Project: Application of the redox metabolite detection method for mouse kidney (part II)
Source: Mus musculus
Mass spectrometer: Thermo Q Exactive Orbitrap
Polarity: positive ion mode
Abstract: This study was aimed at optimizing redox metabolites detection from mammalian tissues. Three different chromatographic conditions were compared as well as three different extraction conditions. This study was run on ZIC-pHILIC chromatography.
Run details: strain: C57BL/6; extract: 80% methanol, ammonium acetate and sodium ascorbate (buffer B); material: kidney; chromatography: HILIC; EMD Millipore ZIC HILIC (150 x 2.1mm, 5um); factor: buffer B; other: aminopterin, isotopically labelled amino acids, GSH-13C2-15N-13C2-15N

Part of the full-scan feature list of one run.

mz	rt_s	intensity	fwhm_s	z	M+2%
219.097	347	3.9e5	15	-	-
204.200	347	2.5e5	22	-	-
313.143	347	2.4e5	280	-	-
200.165	347	1.9e5	334	-	-
362.217	347	1.1e5	16	-	-
135.080	347	7.3e4	31	-	-
186.112	349	5.4e5	19	-	-
204.044	349	3.3e5	19	-	-
102.091	349	1.7e5	35	-	-
342.177	349	1.5e5	16	-	-
282.221	349	1.4e5	19	-	-
415.043	349	1.0e5	172	-	-
283.128	349	7.8e4	16	-	-
685.203	349	7.1e4	12	-	-
228.207	349	6.6e4	30	-	-
417.040	349	5.5e4	16	-	-
120.090	350	5.2e5	6	-	-
205.120	350	5.1e5	16	-	-
202.119	350	3.6e5	24	-	-
137.050	350	2.7e5	13	-	-
284.126	350	2.3e5	15	-	-
204.105	350	2.0e5	16	-	-
259.092	350	1.5e5	24	-	-
184.064	350	1.3e5	10	-	-
169.122	350	9.7e4	12	-	-
193.155	352	5.0e5	12	-	-
374.063	352	1.9e5	46	-	-
372.066	352	1.7e5	50	-	-
231.097	352	1.5e5	28	-	-
172.116	353	2.5e5	318	-	-
172.152	353	1.6e5	215	-	-
233.915	353	1.5e5	178	-	-
162.022	353	1.3e5	12	-	-
270.085	355	4.2e5	19	-	-
277.103	355	1.4e5	19	-	-
267.134	356	5.4e5	21	-	-
313.052	356	5.3e5	15	-	-
357.188	356	4.6e5	18	-	-
205.121	356	4.5e5	12	-	-
373.062	356	4.1e5	19	-	-
173.056	356	1.9e5	32	-	-
119.035	356	1.9e5	19	-	-
226.180	356	1.1e5	42	-	-
403.067	356	1.1e5	10	-	-
117.091	358	1.4e5	19	-	-
235.913	358	1.4e5	243	-	-
293.075	359	2.4e5	31	-	-
328.011	359	1.4e5	371	-	-
329.026	359	9.7e4	18	-	-
372.151	360	4.8e5	22	-	-
309.041	360	4.7e5	27	-	-
92.110	360	3.2e5	16	-	-
418.120	360	1.7e5	27	-	-
120.056	360	1.7e5	21	-	-
292.066	360	1.5e5	35	-	-
118.096	362	5.7e5	18	-	-
257.147	362	4.6e5	18	-	-
381.085	362	3.8e5	19	-	-
279.159	362	2.9e5	391	-	-
395.043	362	1.8e5	19	-	-
151.062	363	5.1e5	9	-	-
433.331	363	4.4e5	383	-	-
140.068	363	2.6e5	15	-	-
174.128	363	2.0e5	333	-	-
191.175	363	1.5e5	24	-	-
91.769	363	1.4e5	18	-	-
277.199	365	2.5e5	201	-	-
104.053	366	2.9e5	10	-	-
473.178	366	2.9e5	16	-	-
218.139	366	2.3e5	30	-	-
176.139	368	2.2e5	18	-	-
186.022	368	2.1e5	16	-	-
158.068	368	1.9e5	18	-	-
294.227	368	1.3e5	21	-	-
874.784	369	1.7e5	21	-	-
610.184	369	1.5e5	16	-	-
161.092	369	1.4e5	21	-	-
236.113	369	1.2e5	10	-	-
211.069	371	5.7e5	13	-	-
118.074	371	5.2e5	19	-	-
104.053	371	4.0e5	10	-	-
234.145	371	2.3e5	21	-	-
117.912	371	1.7e5	24	-	-
155.107	371	1.7e5	89	-	-
113.107	371	1.5e5	10	-	-
304.300	371	1.2e5	7	-	-
243.053	372	1.8e5	13	-	-
155.069	372	1.2e5	12	-	-
372.066	372	1.2e5	9	-	-
904.831	372	1.0e5	24	-	-
204.032	374	3.6e5	21	-	-
172.060	374	3.2e5	19	-	-
162.022	374	2.6e5	27	-	-
359.145	374	2.5e5	18	-	-
902.815	374	1.3e5	39	-	-
415.042	374	1.3e5	9	-	-
115.964	374	1.3e5	82	-	-
572.488	374	1.0e5	27	-	-
576.410	374	8.1e4	15	-	-
357.283	374	7.9e4	70	-	-
